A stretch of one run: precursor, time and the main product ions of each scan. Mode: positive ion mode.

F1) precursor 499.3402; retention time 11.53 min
123.042 100
255.121 87
367.208 65
239.126 63
209.079 61
181.083 58
123.081 55
137.096 52
197.078 52
223.095 51

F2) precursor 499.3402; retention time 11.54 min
481.325 100
439.400 44
482.326 34
367.232 19
369.278 19
425.391 15
255.102 13
411.331 13
441.347 12
267.199 12

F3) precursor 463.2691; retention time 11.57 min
301.119 100
445.371 97
444.416 29
351.133 27
403.325 15
427.412 14
454.148 11
446.381 10
405.355 9
375.323 7

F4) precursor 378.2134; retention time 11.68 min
360.284 100
135.104 24
361.205 22
359.367 13
342.306 13
318.163 11
115.044 10
320.112 9
123.075 9
290.156 8

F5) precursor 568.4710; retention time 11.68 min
313.302 100
312.299 90
311.296 67
295.210 59
401.274 15
339.237 6
133.087 6
197.137 3
171.121 2
261.222 2

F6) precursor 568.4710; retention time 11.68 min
551.416 100
550.511 36
401.233 26
312.285 18
313.254 15
311.278 11
549.671 10
295.191 7
523.412 3
505.434 3

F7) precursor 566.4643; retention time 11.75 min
549.432 100
311.265 41
548.652 36
547.561 7
530.479 3
506.450 3
520.425 3
503.374 2
521.425 2
531.369 2

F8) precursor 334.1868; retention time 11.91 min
316.214 100
317.118 32
274.127 22
115.146 18
113.113 16
149.096 16
97.108 14
101.062 13
276.249 11
299.197 9

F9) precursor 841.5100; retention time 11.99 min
581.468 100
823.635 35
781.644 13
822.652 9
797.546 6
805.649 5
767.534 5
824.601 4
753.750 4
711.523 4

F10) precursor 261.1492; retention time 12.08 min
261.147 100
203.143 18
123.081 17
203.107 15
121.101 14
107.086 13
243.138 12
233.154 10
177.164 10
135.081 8

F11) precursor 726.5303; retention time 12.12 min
183.978 100
708.529 12
707.566 6
709.594 4
666.519 3
681.540 2
367.324 2
652.177 2
690.554 2
596.325 2

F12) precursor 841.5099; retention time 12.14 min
581.456 100
823.617 19
781.634 7
753.696 4
822.631 4
779.633 4
711.380 3
767.442 3
700.607 3
797.622 3

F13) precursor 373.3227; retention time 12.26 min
261.142 100
260.182 85
128.984 47
130.004 31
259.237 30
242.111 30
146.950 26
243.171 26
130.970 24
148.010 23

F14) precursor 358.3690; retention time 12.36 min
358.374 100
340.388 24
341.324 18
323.278 6
313.231 5
297.843 4
315.683 3
111.114 3
88.110 3
284.151 2

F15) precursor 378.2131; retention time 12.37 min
360.260 100
361.244 17
318.305 17
135.119 12
320.281 11
123.029 11
315.139 10
342.305 9
332.350 9
290.140 8

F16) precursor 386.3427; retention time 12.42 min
368.276 100
304.251 98
369.280 59
341.152 33
323.146 21
351.236 21
329.251 16
305.243 15
325.385 15
287.298 14

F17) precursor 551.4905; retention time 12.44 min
493.346 100
533.372 57
475.449 23
491.298 14
495.259 13
515.475 12
477.270 5
505.561 5
534.508 4
494.007 3

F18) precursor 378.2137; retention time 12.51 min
360.299 100
318.252 18
361.188 16
342.341 10
332.200 9
359.424 8
320.292 6
304.312 6
99.134 6
321.313 5

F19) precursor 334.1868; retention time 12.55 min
316.204 100
317.161 36
113.136 17
274.187 16
97.049 15
171.114 14
115.023 14
101.130 13
167.160 13
148.955 12

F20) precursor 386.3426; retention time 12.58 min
368.214 100
369.263 55
304.366 50
386.337 39
259.300 33
341.215 30
326.312 27
123.135 26
109.119 18
350.343 16

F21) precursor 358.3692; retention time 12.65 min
340.316 100
341.239 48
313.108 33
298.261 11
270.233 10
295.193 10
255.222 10
314.245 9
299.024 9
339.279 7

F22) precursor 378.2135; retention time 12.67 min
360.224 100
361.198 14
318.212 10
123.059 10
97.098 8
333.351 8
114.906 8
342.373 7
320.254 7
334.315 7

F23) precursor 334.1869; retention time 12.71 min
316.219 100
317.192 23
171.037 22
274.191 19
123.042 14
115.079 13
101.124 13
169.200 12
149.145 12
292.222 12

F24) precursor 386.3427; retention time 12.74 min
368.355 100
304.266 93
369.267 44
323.223 23
341.233 18
312.168 17
326.165 16
123.151 15
205.190 15
256.180 13

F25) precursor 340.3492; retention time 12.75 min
257.268 100
256.279 34
258.260 20
340.350 2

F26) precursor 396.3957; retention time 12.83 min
378.294 100
379.240 23
360.266 22
336.310 18
109.128 12
151.098 11
308.241 8
123.085 8
361.272 8
137.144 7

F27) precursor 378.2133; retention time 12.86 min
360.360 100
318.256 20
361.286 19
320.239 15
96.991 10
262.279 7
336.311 7
141.135 7
123.149 7
350.329 7

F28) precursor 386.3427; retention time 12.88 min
304.249 100
368.386 16
369.276 10
259.227 8
329.114 6
351.353 5
326.256 5
269.263 4
230.092 3
135.051 3

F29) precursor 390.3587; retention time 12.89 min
372.306 100
373.251 46
330.234 17
354.231 10
332.385 8
123.080 7
113.077 7
195.162 6
319.312 6
137.084 6

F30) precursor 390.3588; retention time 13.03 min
372.322 100
373.226 36
330.256 14
345.296 13
182.198 11
331.000 11
169.008 8
327.200 8
303.293 8
171.154 7

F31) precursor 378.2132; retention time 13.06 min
360.325 100
318.319 17
361.350 16
336.233 12
115.145 9
141.096 8
290.292 7
319.336 7
320.387 6
135.127 6

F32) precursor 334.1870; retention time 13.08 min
316.206 100
317.116 40
149.127 20
113.123 20
274.283 18
101.115 17
123.138 16
111.151 16
97.108 15
235.173 13

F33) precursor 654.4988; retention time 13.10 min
184.014 100
185.012 30
186.015 17
636.515 2
471.472 1

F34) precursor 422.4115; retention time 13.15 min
404.325 100
405.264 35
362.322 21
386.354 11
123.129 10
334.241 8
364.298 8
376.456 7
365.199 5
340.202 5

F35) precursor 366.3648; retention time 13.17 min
366.366 100
100.112 3
101.116 1
283.283 1
284.288 1

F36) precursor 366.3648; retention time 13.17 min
283.254 100
100.094 88
348.138 44
101.055 43
282.316 37
248.286 37
284.242 34
266.216 31
267.245 19
225.245 16

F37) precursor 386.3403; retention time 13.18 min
368.201 100
369.246 47
341.228 28
351.288 19
326.221 16
323.184 15
325.359 12
261.243 11
329.186 11
340.396 10

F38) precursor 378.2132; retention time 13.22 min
360.293 100
361.301 14
342.265 11
320.172 10
318.233 10
332.361 9
336.168 8
99.117 8
265.170 7
123.079 7

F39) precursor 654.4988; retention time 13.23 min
184.074 100
185.078 31
186.079 15
184.098 1

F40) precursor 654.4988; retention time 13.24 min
184.030 100
185.031 33
513.432 19
186.045 17
636.417 2
637.544 1

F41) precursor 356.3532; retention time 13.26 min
338.272 100
339.327 35
296.192 27
311.255 17
320.098 14
310.277 14
298.193 9
293.228 8
256.207 8
268.199 8

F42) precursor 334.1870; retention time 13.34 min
316.217 100
317.203 31
274.171 29
97.061 20
113.055 16
171.080 15
292.228 15
101.118 14
123.120 14
148.985 12

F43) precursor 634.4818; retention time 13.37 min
183.985 100
617.425 46
616.605 21
615.638 5
574.480 4
598.422 3
572.465 2
588.570 2
560.258 2
546.474 2

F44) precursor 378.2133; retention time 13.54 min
360.288 100
318.222 21
361.372 15
123.112 11
342.396 10
359.445 9
97.067 6
165.165 6
111.016 6
304.223 6

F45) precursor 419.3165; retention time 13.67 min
149.024 100
419.323 71
123.081 31
109.102 28
123.118 25
95.086 17
401.303 16
137.133 16
123.042 15
363.171 14

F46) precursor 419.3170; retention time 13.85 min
149.024 100
419.323 50
109.102 24
123.117 21
123.081 17
95.086 16
137.133 10
123.042 10
121.101 9
97.101 8

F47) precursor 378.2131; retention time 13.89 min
360.243 100
318.282 19
361.327 11
123.116 10
332.236 9
97.133 8
304.271 6
342.257 6
290.233 5
320.267 5

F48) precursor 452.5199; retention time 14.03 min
434.318 100
435.277 19
392.307 14
416.347 10
417.393 8
406.355 7
364.415 7
123.149 5
390.438 5
408.269 5

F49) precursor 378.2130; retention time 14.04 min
360.250 100
361.290 19
318.199 15
123.029 12
336.246 12
115.117 9
248.209 8
222.129 7
304.182 6
124.129 6

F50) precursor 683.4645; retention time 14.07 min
665.625 100
664.592 37
623.439 32
609.316 18
666.526 14
553.271 13
625.481 12
647.535 9
624.652 9
621.792 9

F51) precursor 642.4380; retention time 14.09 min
624.599 100
625.405 80
623.951 20
606.513 12
584.365 11
582.504 10
607.431 9
462.445 9
596.608 9
580.492 7

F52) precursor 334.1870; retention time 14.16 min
316.198 100
317.101 42
101.059 25
113.089 21
274.280 21
288.293 15
169.154 14
123.119 14
166.993 11
276.155 9

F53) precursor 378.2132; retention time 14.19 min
360.306 100
318.188 20
123.065 18
320.298 17
359.665 13
342.339 12
361.351 11
113.092 10
336.397 9
332.379 9

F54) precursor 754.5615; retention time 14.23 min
184.009 100
736.586 25
735.733 8
694.533 5
613.600 4
718.639 4
737.478 4
696.590 3
701.379 2
719.550 2

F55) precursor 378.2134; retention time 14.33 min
360.285 100
361.240 16
342.296 13
315.278 12
334.217 11
123.128 10
318.167 9
290.250 9
320.289 9
97.117 9

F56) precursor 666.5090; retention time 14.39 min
184.004 100
227.150 17
648.568 13
228.148 11
610.392 7
647.767 5
649.517 4
606.518 4
603.420 3
609.377 3

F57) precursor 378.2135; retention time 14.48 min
360.232 100
318.261 18
361.283 15
336.325 8
320.221 8
123.122 7
290.215 7
319.369 6
343.221 6
304.173 6

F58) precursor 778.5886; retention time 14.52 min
183.944 100
760.576 25
184.962 24
185.974 8
718.684 4
761.597 3
637.548 3
742.558 3
514.490 2
704.555 2

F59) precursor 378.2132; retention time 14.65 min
360.245 100
318.291 19
361.321 12
342.233 10
141.026 8
123.090 8
290.189 7
109.039 7
115.117 6
99.129 6

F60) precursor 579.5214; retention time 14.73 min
521.406 100
503.461 26
561.453 19
560.519 7
519.483 7
543.472 4
501.465 2
502.514 2
522.153 2
562.441 2

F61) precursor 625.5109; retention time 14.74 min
607.398 100
569.455 64
314.299 59
313.285 44
387.268 28
315.279 25
565.441 23
341.361 22
340.326 19
551.395 18

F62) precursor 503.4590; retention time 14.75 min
321.291 100
293.260 96
94.065 21

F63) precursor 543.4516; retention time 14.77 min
525.435 100
344.390 77
316.264 72
526.472 21
515.580 16
483.276 15
507.448 15
524.596 14
345.286 13
317.281 11

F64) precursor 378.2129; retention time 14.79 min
360.272 100
342.258 20
318.281 13
123.101 12
361.249 8
99.055 8
192.200 7
191.228 6
149.063 6
101.117 6

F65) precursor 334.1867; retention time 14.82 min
316.236 100
317.200 30
274.169 28
299.173 20
101.032 20
149.068 18
97.115 17
109.083 15
167.129 13
170.917 12

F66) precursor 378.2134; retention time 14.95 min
360.288 100
318.316 14
361.252 14
320.334 12
123.021 10
333.381 9
97.128 9
248.067 8
342.387 7
359.266 7

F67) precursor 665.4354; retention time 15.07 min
184.074 100
647.424 36
591.362 26
553.341 21
497.280 21
496.271 17
535.302 15
185.078 13
552.334 11
609.396 6

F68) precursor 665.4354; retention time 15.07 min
647.460 100
609.290 62
591.396 14
553.373 9
184.043 6
605.356 3
552.466 2
607.824 2
535.327 1
633.351 1

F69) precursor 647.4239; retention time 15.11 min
479.211 100
535.285 84
591.341 65
629.565 31
423.207 27
628.593 12
379.321 8
587.647 6
480.177 5
630.508 5

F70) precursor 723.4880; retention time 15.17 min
705.549 100
706.470 62
704.635 35
663.483 13
660.629 6
687.648 5
664.602 5
647.632 5
648.666 4
593.473 4

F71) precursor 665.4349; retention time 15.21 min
184.074 100
647.424 61
591.361 41
535.299 22
497.244 20
553.322 20
185.078 16
496.274 11
609.397 7
479.238 7

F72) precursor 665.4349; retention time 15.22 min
647.484 100
609.405 44
591.422 15
553.187 9
608.706 9
646.809 4
184.082 4
607.706 2
605.657 1

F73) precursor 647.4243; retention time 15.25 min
479.202 100
535.266 80
591.577 44
629.581 31
423.173 28
590.974 16
628.625 16
379.282 10
480.249 8
536.484 7

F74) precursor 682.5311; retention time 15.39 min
183.988 100
185.018 29
186.017 12
626.386 5
625.537 2
664.539 1

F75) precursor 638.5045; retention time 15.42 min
184.074 100
185.078 31
186.079 16
638.499 1
184.098 1

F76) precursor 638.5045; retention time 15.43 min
184.017 100
185.020 35
186.014 17
620.591 2

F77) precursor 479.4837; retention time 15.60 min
461.398 100
151.050 48
443.355 40
109.082 38
123.053 34
193.116 31
165.086 26
419.335 25
111.069 24
125.059 23

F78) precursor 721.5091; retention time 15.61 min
184.074 100
538.521 12
185.077 8
721.509 6
181.084 4
123.081 4
113.060 4
123.041 3
123.117 3
95.086 3

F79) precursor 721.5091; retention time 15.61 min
703.621 100
702.670 61
661.665 37
662.573 29
184.010 22
660.740 15
685.625 12
647.510 10
591.482 9
675.697 9

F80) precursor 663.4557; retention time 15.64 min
496.272 100
552.335 97
184.074 83
495.268 41
608.397 35
185.078 24
551.332 23
186.078 13
440.209 9
439.205 8

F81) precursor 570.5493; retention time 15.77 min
272.278 100
225.157 56
570.555 21
254.265 20
328.346 11
496.553 10
135.070 8
552.437 8
553.367 7
149.101 7

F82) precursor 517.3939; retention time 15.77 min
345.192 100
331.218 95
499.406 65
259.094 45
273.171 38
291.124 31
277.098 28
111.149 16
498.552 12
122.969 7

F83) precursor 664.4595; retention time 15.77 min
184.074 100
552.334 48
496.271 46
185.078 29
495.268 19
608.397 16
186.079 14
551.331 11
440.208 5
439.205 3

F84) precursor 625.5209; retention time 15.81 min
339.291 100
625.516 71
95.086 48
121.102 38
119.086 33
203.180 31
109.101 30
135.117 29
93.070 28
97.101 28

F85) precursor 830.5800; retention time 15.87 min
812.680 100
184.029 29
811.696 19
770.711 13
813.592 9
768.783 9
771.585 9
645.668 8
562.512 7
794.671 6

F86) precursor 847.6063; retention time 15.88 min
829.658 100
787.559 41
773.617 26
828.654 24
811.725 21
459.313 18
830.721 18
759.725 15
785.645 15
745.756 11

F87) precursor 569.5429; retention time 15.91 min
272.264 100
225.120 49
254.260 20
328.384 13
496.571 10
135.042 10
149.048 6
123.079 6
121.089 5
158.138 4

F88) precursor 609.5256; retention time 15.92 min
281.060 100
591.492 92
553.305 59
225.080 37
263.265 28
155.063 22
293.260 18
592.428 18
549.521 17
552.424 16

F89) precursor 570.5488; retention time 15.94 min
272.317 100
225.197 51
254.314 20
273.313 18
328.346 13
496.576 11
135.138 10
226.232 9
121.158 7
149.083 7

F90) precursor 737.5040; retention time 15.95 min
719.601 100
183.987 85
718.680 57
720.632 32
677.570 32
676.909 18
702.611 15
679.419 13
497.463 11
663.566 11

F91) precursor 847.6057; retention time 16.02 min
222.014 100
184.074 32
120.967 23
283.020 19
648.501 14
223.019 9
284.025 7
565.514 7
124.038 7
626.524 6

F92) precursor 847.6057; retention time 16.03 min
829.707 100
787.688 41
746.547 39
221.924 29
648.559 21
283.031 16
828.549 13
745.428 10
785.910 10
726.564 9

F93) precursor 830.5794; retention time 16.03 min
812.507 100
770.826 21
184.024 11
813.699 11
768.814 10
794.669 9
771.609 8
742.690 7
743.662 7
784.882 6

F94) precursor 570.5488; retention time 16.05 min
272.255 100
225.147 42
254.228 18
328.341 15
135.118 9
149.049 7
271.330 7
207.168 7
552.474 7
553.572 5

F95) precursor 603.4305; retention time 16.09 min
345.233 100
313.143 88
259.169 37
585.330 33
417.167 16
179.022 5
273.232 4
160.934 4
363.149 4
127.047 4

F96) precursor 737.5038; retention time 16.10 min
255.199 100
227.135 76
719.547 28
183.991 16
718.602 15
256.215 15
228.175 8
596.587 7
720.608 6
677.534 5

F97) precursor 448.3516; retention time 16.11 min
430.348 100
290.181 84
289.281 58
142.168 42
431.331 29
308.242 24
429.368 20
388.439 15
307.159 13
149.115 11

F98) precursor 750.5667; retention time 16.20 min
496.326 100
184.006 27
478.335 14
732.627 7
731.652 4
691.579 4
733.494 3
721.636 2
690.666 2
567.518 1

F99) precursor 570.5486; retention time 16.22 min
272.302 100
225.179 43
254.281 20
328.358 12
135.094 10
149.092 9
137.107 4
158.182 4
151.198 3
163.194 3

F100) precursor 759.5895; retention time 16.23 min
741.486 100
699.685 22
742.597 18
618.570 16
697.780 14
716.606 11
723.725 11
671.800 10
572.655 9
685.751 7

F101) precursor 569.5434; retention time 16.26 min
272.205 100
225.136 44
254.249 26
135.063 13
328.290 13
149.032 8
152.971 6
158.156 5
123.081 5
121.095 5

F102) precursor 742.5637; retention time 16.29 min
184.074 100
724.625 9
109.101 6
95.086 4
123.117 4
97.101 3
123.081 3
155.010 3
121.102 3
99.044 3

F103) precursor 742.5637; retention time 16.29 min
724.642 100
723.658 55
184.045 25
570.625 24
725.674 23
681.786 19
682.669 13
683.546 12
654.625 11
706.593 10

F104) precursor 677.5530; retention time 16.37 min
184.074 100
185.078 28
186.078 14
658.303 3
469.123 3
458.541 2
621.587 2
154.051 2
528.074 2
90.078 2

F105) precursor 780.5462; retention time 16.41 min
184.011 100
185.021 26
724.524 24
186.063 9
464.218 8
762.566 7
538.344 4
491.171 4
626.570 3
299.262 3

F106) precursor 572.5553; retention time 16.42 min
273.270 100
272.302 85
225.152 52
226.191 36
255.267 22
497.553 16
254.244 16
554.506 14
329.300 13
135.016 10

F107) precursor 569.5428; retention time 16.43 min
272.260 100
225.122 74
271.261 36
254.313 24
135.058 15
496.551 13
328.303 12
149.035 8
207.230 6
551.368 6

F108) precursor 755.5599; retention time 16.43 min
184.074 100
185.078 14
570.550 14
125.000 2
225.222 1
95.086 1
272.297 1

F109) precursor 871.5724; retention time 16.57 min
611.517 100
282.947 13
853.714 11
852.826 5
811.737 5
589.559 4
559.388 3
369.322 2
835.678 2
313.342 2

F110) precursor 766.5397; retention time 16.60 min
183.984 100
706.528 28
707.550 16
749.477 13
748.558 7
582.604 5
705.678 5
625.631 4
583.527 4
747.541 2

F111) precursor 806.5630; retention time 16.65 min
183.998 100
184.996 24
788.693 10
185.990 7
746.497 4
787.833 3
789.674 1
552.191 1
747.633 1
648.444 1

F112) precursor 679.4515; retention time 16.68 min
605.378 100
549.315 82
184.074 67
661.440 45
493.252 17
511.263 16
495.268 15
567.326 12
551.330 10
185.078 9

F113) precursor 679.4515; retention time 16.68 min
661.495 100
623.345 43
660.870 15
605.353 11
662.402 8
567.365 7
607.365 7
183.991 6
551.251 2
621.804 1

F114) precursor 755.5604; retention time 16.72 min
570.580 100
184.024 66
737.735 17
185.045 10
736.783 8
695.578 4
696.647 3
711.494 3
693.701 2
719.556 2

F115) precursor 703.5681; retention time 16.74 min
184.072 100
185.078 26
685.648 18
186.103 9
559.406 4
667.706 3
447.418 2
476.733 1
643.623 1
675.205 1

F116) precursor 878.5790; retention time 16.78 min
819.478 100
818.440 37
860.696 34
860.029 19
695.629 14
842.734 11
843.707 7
861.752 6
790.802 6
694.564 6

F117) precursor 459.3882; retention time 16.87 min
273.169 100
241.061 58
403.324 30
169.082 16
441.359 7
291.180 7
219.103 6
442.370 6
99.103 4
201.145 3

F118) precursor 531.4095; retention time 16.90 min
345.203 100
273.137 37
291.126 30
513.353 27
111.114 9
167.109 5
185.154 4
122.941 3
512.201 3
125.114 2

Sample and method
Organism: Homo sapiens
Instrument: LTQ Orbitrap Velos
Treatment: SARS-CoV-2 infection (USA-WA1/2020)
Material: cells
Strain: HEK293T-ACE2
Time: 24 h
Project: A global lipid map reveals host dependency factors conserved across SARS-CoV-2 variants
